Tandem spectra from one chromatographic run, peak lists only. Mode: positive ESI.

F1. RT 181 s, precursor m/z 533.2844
175.112 [0.39], 211.115 [0.15], 223.113 [0.27], 225.130 [0.20], 231.139 [0.21], 245.155 [0.22], 253.124 [1.00], 254.127 [0.17], 265.161 [0.11], 271.134 [0.16], 283.170 [0.28], 293.154 [0.25], 311.164 [0.45], 515.266 [0.17]

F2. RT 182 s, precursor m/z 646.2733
107.050 [0.11], 146.022 [0.47], 173.098 [0.15], 223.150 [0.09], 235.151 [0.09], 263.144 [0.46], 264.146 [0.09], 265.160 [0.13], 293.154 [0.32], 311.164 [0.15], 463.208 [0.27], 523.224 [0.19], 586.241 [1.00], 587.240 [0.32]

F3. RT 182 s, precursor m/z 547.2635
223.150 [0.16], 235.150 [0.27], 251.147 [0.31], 263.145 [0.55], 265.160 [0.43], 275.145 [0.19], 281.157 [0.22], 283.171 [0.31], 293.154 [1.00], 294.157 [0.24], 311.165 [0.42], 313.181 [0.65], 353.176 [0.50], 367.194 [0.16]

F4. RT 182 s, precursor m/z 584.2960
124.039 [1.00], 133.102 [0.07], 175.116 [0.07], 237.167 [0.07], 253.159 [0.09], 267.175 [0.12], 279.178 [0.11], 285.186 [0.10], 295.169 [0.14], 297.186 [0.16], 313.180 [0.31], 314.184 [0.06], 408.215 [0.06], 454.219 [0.07]

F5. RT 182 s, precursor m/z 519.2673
165.093 [0.37], 175.111 [0.65], 223.112 [0.42], 253.125 [0.92], 271.137 [0.26], 279.172 [0.27], 283.169 [0.46], 293.157 [0.35], 297.187 [0.26], 311.166 [1.00], 399.215 [0.52], 431.248 [0.25], 459.240 [0.53], 501.243 [0.26]

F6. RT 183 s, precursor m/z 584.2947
124.040 [1.00], 133.102 [0.14], 177.128 [0.08], 195.119 [0.09], 253.159 [0.11], 267.174 [0.17], 279.175 [0.12], 285.188 [0.18], 295.169 [0.22], 297.185 [0.26], 313.181 [0.37], 314.185 [0.09], 408.219 [0.13], 524.264 [0.12]

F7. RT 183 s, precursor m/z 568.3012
106.029 [0.10], 107.049 [0.12], 124.040 [0.35], 135.119 [0.12], 189.130 [0.12], 251.180 [0.44], 269.192 [1.00], 270.193 [0.18], 279.176 [0.36], 280.177 [0.13], 297.185 [0.43], 298.191 [0.15], 357.237 [0.11], 420.213 [0.12]

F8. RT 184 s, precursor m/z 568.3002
124.041 [0.35], 135.120 [0.12], 173.131 [0.12], 189.126 [0.12], 209.134 [0.11], 213.126 [0.07], 251.181 [0.42], 252.186 [0.12], 269.191 [1.00], 270.193 [0.24], 279.175 [0.35], 297.186 [0.49], 357.243 [0.07], 420.216 [0.16]

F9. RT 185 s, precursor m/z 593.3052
195.120 [0.24], 223.112 [0.32], 225.128 [0.25], 251.143 [0.26], 253.124 [0.73], 265.160 [0.25], 279.138 [0.47], 281.155 [0.47], 283.171 [0.50], 293.156 [0.28], 310.153 [0.24], 311.164 [0.72], 329.177 [0.26], 591.377 [1.00]

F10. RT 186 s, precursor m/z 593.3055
173.100 [0.19], 223.112 [0.37], 225.129 [0.23], 251.141 [0.31], 253.123 [0.58], 263.142 [0.18], 265.160 [0.26], 271.133 [0.18], 279.139 [0.31], 281.157 [0.34], 283.170 [0.42], 309.149 [0.47], 311.165 [0.64], 591.378 [1.00]

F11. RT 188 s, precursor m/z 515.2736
175.113 [0.95], 223.142 [0.19], 231.137 [0.42], 233.132 [0.19], 245.153 [0.35], 251.147 [0.17], 263.145 [0.24], 265.160 [0.75], 266.161 [0.17], 283.171 [0.44], 293.154 [1.00], 311.165 [0.57], 441.222 [0.27], 455.243 [0.28]

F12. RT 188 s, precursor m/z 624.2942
124.040 [0.68], 221.133 [0.15], 223.149 [0.16], 235.150 [0.33], 247.149 [0.17], 251.144 [0.23], 263.144 [0.63], 265.160 [0.49], 275.142 [0.15], 293.155 [1.00], 294.158 [0.23], 311.165 [0.26], 367.191 [0.26], 416.186 [0.25]

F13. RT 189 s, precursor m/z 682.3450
88.075 [1.00], 89.080 [0.04], 124.043 [0.06], 173.098 [0.05], 175.111 [0.05], 235.152 [0.05], 253.122 [0.06], 263.141 [0.11], 265.165 [0.07], 293.156 [0.13], 416.184 [0.06], 555.260 [0.08], 615.273 [0.11], 624.283 [0.07]

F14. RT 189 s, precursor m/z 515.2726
173.100 [0.48], 175.112 [0.37], 223.110 [0.16], 223.150 [0.16], 231.140 [0.23], 245.155 [0.30], 251.146 [0.31], 263.143 [0.62], 265.161 [0.66], 266.162 [0.18], 283.170 [0.38], 293.157 [1.00], 311.165 [0.52], 367.194 [0.16]

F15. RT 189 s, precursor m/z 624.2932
124.040 [0.74], 221.134 [0.15], 223.149 [0.16], 235.150 [0.33], 247.150 [0.17], 251.145 [0.22], 263.145 [0.65], 265.160 [0.52], 275.144 [0.15], 293.155 [1.00], 294.158 [0.25], 311.165 [0.27], 367.191 [0.24], 416.185 [0.23]

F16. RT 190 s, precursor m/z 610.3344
175.113 [0.39], 223.113 [0.23], 225.129 [0.17], 231.139 [0.26], 245.155 [0.20], 253.124 [1.00], 254.127 [0.19], 265.160 [0.15], 271.134 [0.17], 283.170 [0.23], 293.155 [0.28], 311.165 [0.41], 455.243 [0.16], 515.263 [0.26]

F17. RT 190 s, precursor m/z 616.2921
333.145 [0.03], 421.200 [0.03], 495.235 [0.51], 496.240 [0.15], 497.241 [0.03], 555.256 [1.00], 556.259 [0.36], 557.261 [0.08]

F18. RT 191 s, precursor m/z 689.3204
106.029 [0.13], 124.039 [1.00], 133.102 [0.18], 195.119 [0.28], 211.110 [0.13], 225.130 [0.21], 237.166 [0.32], 265.158 [0.25], 267.176 [0.44], 277.160 [0.14], 295.170 [0.60], 418.201 [0.36], 419.205 [0.14], 629.285 [0.14]

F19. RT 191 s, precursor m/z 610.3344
175.113 [0.39], 223.113 [0.23], 225.129 [0.18], 231.140 [0.27], 245.155 [0.19], 253.124 [1.00], 254.127 [0.21], 265.160 [0.15], 271.134 [0.15], 283.171 [0.22], 293.155 [0.29], 311.166 [0.40], 455.242 [0.16], 515.264 [0.27]

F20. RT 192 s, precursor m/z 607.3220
175.113 [0.38], 211.114 [0.14], 223.113 [0.21], 225.129 [0.18], 231.140 [0.24], 245.156 [0.20], 253.124 [1.00], 265.159 [0.16], 271.134 [0.13], 283.171 [0.25], 293.154 [0.28], 311.165 [0.40], 455.244 [0.14], 515.263 [0.20]

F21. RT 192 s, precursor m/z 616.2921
333.148 [0.04], 421.200 [0.04], 495.235 [0.49], 496.239 [0.16], 497.240 [0.03], 555.256 [1.00], 556.258 [0.33], 557.264 [0.07]

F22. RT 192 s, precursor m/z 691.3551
88.075 [0.29], 102.090 [0.12], 106.027 [0.14], 124.040 [0.85], 133.104 [0.17], 173.098 [0.14], 195.117 [0.13], 237.165 [0.30], 253.160 [0.15], 265.158 [0.19], 267.176 [0.26], 295.170 [0.61], 418.200 [0.26], 689.305 [1.00]

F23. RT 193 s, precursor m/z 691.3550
102.092 [0.14], 106.029 [0.09], 124.041 [0.65], 125.044 [0.10], 195.118 [0.13], 237.165 [0.18], 265.161 [0.15], 267.175 [0.24], 277.159 [0.13], 295.169 [0.35], 296.171 [0.11], 418.200 [0.16], 419.202 [0.11], 689.304 [1.00]

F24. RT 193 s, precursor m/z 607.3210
175.113 [0.35], 211.113 [0.14], 223.114 [0.23], 225.129 [0.19], 231.140 [0.24], 245.155 [0.18], 253.124 [1.00], 265.160 [0.17], 271.134 [0.14], 283.170 [0.25], 293.155 [0.29], 311.165 [0.40], 455.243 [0.14], 515.263 [0.21]

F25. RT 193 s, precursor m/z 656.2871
124.040 [0.31], 221.138 [0.11], 235.150 [0.22], 261.126 [0.11], 263.142 [0.21], 265.160 [0.15], 277.158 [0.23], 293.156 [0.24], 295.174 [0.13], 351.158 [0.11], 535.228 [0.17], 595.251 [1.00], 596.254 [0.46], 654.287 [0.13]

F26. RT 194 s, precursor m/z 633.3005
233.132 [0.21], 261.127 [0.67], 263.146 [0.26], 291.140 [0.47], 293.156 [0.20], 309.147 [0.31], 321.149 [0.54], 323.162 [0.19], 351.161 [1.00], 439.213 [0.26], 571.231 [0.56], 572.235 [0.33], 631.243 [0.28], 631.290 [0.22]

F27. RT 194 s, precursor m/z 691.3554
88.076 [0.15], 102.092 [0.09], 106.031 [0.07], 124.040 [0.53], 133.068 [0.06], 133.102 [0.09], 195.118 [0.08], 237.168 [0.10], 253.161 [0.12], 265.165 [0.07], 267.175 [0.12], 295.172 [0.28], 418.203 [0.12], 689.306 [1.00]

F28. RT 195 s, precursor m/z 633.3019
233.133 [0.25], 261.129 [0.53], 263.143 [0.37], 279.139 [0.20], 291.142 [0.39], 309.152 [0.25], 321.148 [0.25], 323.167 [0.21], 351.160 [1.00], 352.163 [0.23], 439.212 [0.22], 571.230 [0.42], 572.234 [0.27], 631.253 [0.44]

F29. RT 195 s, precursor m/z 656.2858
124.040 [0.33], 233.133 [0.15], 235.151 [0.19], 247.153 [0.13], 249.166 [0.15], 263.145 [0.22], 265.160 [0.25], 277.161 [0.18], 293.155 [0.28], 295.173 [0.13], 307.172 [0.12], 535.228 [0.11], 595.251 [1.00], 596.255 [0.31]

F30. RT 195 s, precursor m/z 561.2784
221.135 [0.12], 223.149 [0.14], 235.150 [0.17], 247.150 [0.13], 251.145 [0.19], 263.145 [0.44], 265.160 [0.42], 275.144 [0.12], 283.171 [0.18], 293.155 [1.00], 294.158 [0.19], 311.165 [0.30], 313.181 [0.12], 353.176 [0.31]

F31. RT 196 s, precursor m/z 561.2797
223.150 [0.15], 235.150 [0.19], 247.150 [0.14], 251.144 [0.23], 263.146 [0.51], 265.161 [0.46], 275.143 [0.12], 283.172 [0.20], 293.155 [1.00], 294.159 [0.24], 311.166 [0.37], 353.176 [0.41], 381.208 [0.14], 501.249 [0.12]

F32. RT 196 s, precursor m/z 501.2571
173.098 [0.20], 223.115 [0.20], 223.152 [0.19], 251.145 [0.17], 263.144 [0.32], 265.161 [0.63], 283.172 [0.65], 293.155 [1.00], 294.159 [0.17], 295.170 [0.15], 311.166 [0.56], 325.182 [0.15], 381.208 [0.24], 441.229 [0.21]

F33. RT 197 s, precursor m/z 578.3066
223.151 [0.11], 235.149 [0.13], 251.146 [0.20], 263.144 [0.45], 265.161 [0.41], 283.171 [0.17], 293.156 [1.00], 294.159 [0.21], 311.166 [0.33], 353.177 [0.48], 354.180 [0.13], 381.206 [0.19], 441.227 [0.16], 501.251 [0.19]

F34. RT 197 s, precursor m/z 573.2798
231.106 [0.20], 249.132 [0.24], 261.129 [0.68], 263.146 [0.46], 265.160 [0.23], 273.134 [0.23], 279.138 [0.21], 291.140 [0.52], 295.170 [0.28], 313.181 [0.73], 321.152 [0.45], 323.170 [0.36], 351.162 [1.00], 439.210 [0.24]

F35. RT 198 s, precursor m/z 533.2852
175.115 [0.38], 211.114 [0.12], 223.114 [0.27], 225.130 [0.17], 231.140 [0.23], 245.155 [0.20], 253.125 [1.00], 254.127 [0.18], 271.135 [0.18], 283.171 [0.17], 293.156 [0.22], 311.166 [0.40], 455.244 [0.12], 515.263 [0.14]

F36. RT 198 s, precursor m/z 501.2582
173.098 [0.24], 223.115 [0.26], 223.151 [0.22], 251.145 [0.21], 263.145 [0.43], 265.161 [0.83], 281.155 [0.20], 283.171 [0.73], 293.156 [1.00], 294.161 [0.20], 311.166 [0.80], 325.180 [0.19], 381.208 [0.32], 441.228 [0.28]

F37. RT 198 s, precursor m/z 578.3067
235.150 [0.17], 247.150 [0.13], 251.145 [0.19], 263.145 [0.41], 265.161 [0.43], 283.171 [0.18], 293.156 [1.00], 294.159 [0.22], 311.167 [0.36], 353.177 [0.49], 354.179 [0.13], 381.208 [0.20], 441.230 [0.16], 501.249 [0.19]

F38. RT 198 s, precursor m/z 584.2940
124.040 [1.00], 133.103 [0.09], 177.129 [0.07], 195.120 [0.08], 251.182 [0.08], 267.176 [0.14], 279.175 [0.13], 285.186 [0.09], 295.170 [0.16], 297.187 [0.18], 313.181 [0.27], 454.226 [0.07], 523.231 [0.22], 524.241 [0.10]

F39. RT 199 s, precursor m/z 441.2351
173.098 [0.24], 221.138 [0.13], 223.149 [0.17], 247.148 [0.16], 251.146 [0.17], 263.146 [0.70], 264.147 [0.17], 265.158 [0.31], 281.155 [0.15], 293.155 [1.00], 294.161 [0.20], 311.162 [0.14], 353.173 [0.15], 381.211 [0.23]

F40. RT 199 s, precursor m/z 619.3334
173.101 [0.19], 251.147 [0.21], 263.147 [0.42], 265.160 [0.40], 293.155 [1.00], 311.166 [0.32], 353.175 [0.21], 395.187 [0.28], 441.227 [0.20], 455.209 [0.26], 497.238 [0.26], 517.248 [0.20], 557.263 [0.59], 617.288 [0.25]

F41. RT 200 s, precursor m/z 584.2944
124.040 [1.00], 133.102 [0.10], 177.129 [0.11], 253.159 [0.08], 267.176 [0.17], 279.176 [0.15], 283.172 [0.09], 285.188 [0.13], 295.170 [0.17], 297.187 [0.20], 313.182 [0.33], 454.223 [0.08], 523.235 [0.28], 524.237 [0.13]

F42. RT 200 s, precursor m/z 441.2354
173.098 [0.24], 223.150 [0.15], 247.151 [0.23], 251.145 [0.22], 263.145 [0.72], 264.146 [0.14], 265.160 [0.32], 275.146 [0.13], 281.159 [0.20], 293.157 [1.00], 294.160 [0.24], 311.164 [0.13], 353.178 [0.19], 381.210 [0.16]

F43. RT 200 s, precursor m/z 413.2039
221.134 [0.18], 235.149 [0.31], 245.132 [0.10], 247.152 [0.13], 251.144 [0.21], 263.143 [0.38], 265.161 [0.52], 275.143 [0.15], 283.170 [0.10], 293.155 [1.00], 294.159 [0.24], 311.164 [0.18], 353.176 [0.52], 354.179 [0.10]

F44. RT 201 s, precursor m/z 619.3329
173.100 [0.20], 251.144 [0.20], 263.145 [0.47], 265.159 [0.40], 281.154 [0.18], 293.156 [1.00], 311.165 [0.45], 395.188 [0.36], 455.210 [0.21], 497.241 [0.22], 517.243 [0.20], 543.260 [0.18], 557.263 [0.48], 617.283 [0.22]

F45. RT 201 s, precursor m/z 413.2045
131.090 [0.11], 221.134 [0.16], 223.151 [0.09], 235.154 [0.16], 247.148 [0.15], 251.145 [0.40], 263.145 [0.45], 265.163 [0.45], 266.171 [0.10], 293.156 [1.00], 294.160 [0.21], 311.162 [0.33], 323.169 [0.10], 353.178 [0.39]

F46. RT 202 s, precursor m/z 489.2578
133.066 [0.10], 181.100 [0.04], 183.120 [0.08], 207.123 [0.06], 211.113 [0.20], 223.115 [0.04], 225.128 [0.23], 235.112 [0.07], 253.125 [1.00], 254.127 [0.17], 271.132 [0.07], 313.183 [0.08], 341.176 [0.04], 429.228 [0.04]

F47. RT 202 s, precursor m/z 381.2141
187.116 [0.08], 221.135 [0.13], 230.108 [0.12], 235.153 [0.27], 245.134 [0.07], 247.152 [0.12], 248.125 [0.10], 251.145 [0.23], 263.145 [1.00], 264.150 [0.19], 265.159 [0.22], 281.157 [0.10], 293.157 [0.86], 294.161 [0.11]

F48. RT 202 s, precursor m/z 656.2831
124.041 [0.18], 233.134 [0.09], 235.151 [0.13], 247.149 [0.13], 261.133 [0.08], 263.144 [0.16], 265.161 [0.21], 277.161 [0.20], 293.156 [0.27], 295.172 [0.09], 307.171 [0.11], 595.252 [0.62], 596.256 [0.25], 656.276 [1.00]

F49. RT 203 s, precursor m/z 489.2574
133.066 [0.11], 181.103 [0.04], 183.122 [0.05], 207.120 [0.05], 211.113 [0.15], 223.114 [0.05], 225.131 [0.19], 226.132 [0.03], 235.114 [0.06], 253.124 [1.00], 254.127 [0.16], 271.133 [0.06], 313.184 [0.05], 341.178 [0.08]

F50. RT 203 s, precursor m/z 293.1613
161.097 [1.00], 181.055 [0.07], 203.109 [0.53], 219.118 [0.29], 220.129 [0.07], 221.120 [0.81], 233.132 [0.08], 237.112 [0.23], 238.122 [0.07], 251.145 [0.10], 263.144 [0.16], 265.174 [0.07], 275.147 [0.07], 277.183 [0.22]

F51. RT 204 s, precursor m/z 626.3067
124.040 [0.97], 133.102 [0.28], 175.114 [0.32], 195.119 [0.34], 225.129 [0.29], 237.165 [0.36], 253.125 [1.00], 253.161 [0.34], 254.129 [0.25], 265.161 [0.37], 267.177 [0.48], 283.171 [0.39], 295.172 [0.94], 418.204 [0.43]

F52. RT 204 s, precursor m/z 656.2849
124.041 [0.23], 173.099 [0.10], 233.135 [0.08], 235.151 [0.12], 247.152 [0.14], 263.145 [0.22], 265.160 [0.18], 277.160 [0.16], 293.154 [0.22], 295.170 [0.09], 433.167 [0.08], 595.253 [0.62], 596.256 [0.24], 656.277 [1.00]

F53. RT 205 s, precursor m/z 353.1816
182.120 [0.58], 196.135 [0.14], 200.129 [0.65], 206.119 [0.16], 223.152 [0.13], 224.128 [0.41], 225.134 [0.17], 235.148 [0.12], 242.141 [0.63], 263.144 [0.40], 265.163 [0.22], 281.161 [0.12], 293.154 [0.55], 312.258 [1.00]

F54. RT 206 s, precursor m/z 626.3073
124.041 [0.93], 133.102 [0.26], 175.114 [0.25], 195.119 [0.36], 225.129 [0.23], 237.166 [0.42], 253.125 [0.75], 253.161 [0.32], 254.128 [0.21], 265.161 [0.38], 267.177 [0.54], 283.172 [0.31], 295.172 [1.00], 418.203 [0.49]

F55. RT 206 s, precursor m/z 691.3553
88.076 [0.15], 106.030 [0.11], 124.040 [0.64], 133.101 [0.13], 173.097 [0.22], 237.167 [0.18], 247.148 [0.20], 265.162 [0.24], 267.176 [0.24], 277.157 [0.24], 295.171 [0.48], 418.199 [0.19], 419.205 [0.12], 689.309 [1.00]

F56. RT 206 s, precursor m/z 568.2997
106.029 [0.17], 124.040 [0.95], 161.134 [0.44], 173.097 [0.17], 209.135 [0.30], 227.144 [0.18], 251.180 [0.25], 269.191 [0.35], 279.178 [0.20], 297.189 [0.42], 327.160 [0.18], 420.220 [0.19], 438.230 [0.16], 568.292 [1.00]

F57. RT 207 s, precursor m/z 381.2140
221.133 [0.05], 233.141 [0.06], 235.154 [0.21], 247.153 [0.05], 251.149 [0.07], 263.148 [1.00], 264.146 [0.14], 265.156 [0.10], 265.177 [0.08], 265.189 [0.05], 281.154 [0.05], 293.157 [0.50], 294.158 [0.08], 381.213 [0.08]

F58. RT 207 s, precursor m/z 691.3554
88.075 [0.24], 124.040 [0.83], 173.097 [0.27], 175.115 [0.17], 237.164 [0.16], 247.149 [0.18], 249.168 [0.15], 265.159 [0.31], 267.177 [0.25], 277.163 [0.28], 295.171 [0.42], 400.191 [0.17], 418.203 [0.20], 689.308 [1.00]

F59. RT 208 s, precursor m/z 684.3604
124.042 [0.35], 126.102 [0.27], 133.101 [0.30], 176.115 [0.32], 223.149 [0.27], 263.147 [1.00], 264.149 [0.32], 291.140 [0.32], 293.152 [0.31], 295.171 [0.62], 309.150 [0.37], 323.168 [0.39], 327.158 [0.34], 371.177 [0.33]

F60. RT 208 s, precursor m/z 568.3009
106.029 [0.19], 124.040 [1.00], 161.134 [0.49], 173.099 [0.20], 209.135 [0.31], 227.145 [0.17], 237.129 [0.13], 239.147 [0.12], 241.197 [0.16], 251.180 [0.23], 269.192 [0.36], 279.177 [0.33], 297.187 [0.35], 420.221 [0.15]

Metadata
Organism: Euphorbia myrsinites
Acquired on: Maxis II q-TOF
Preparation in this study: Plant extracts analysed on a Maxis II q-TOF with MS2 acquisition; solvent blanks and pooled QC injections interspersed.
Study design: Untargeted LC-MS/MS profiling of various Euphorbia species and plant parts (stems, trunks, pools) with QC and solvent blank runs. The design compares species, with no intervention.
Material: stem
Study: Various plant parts
Repository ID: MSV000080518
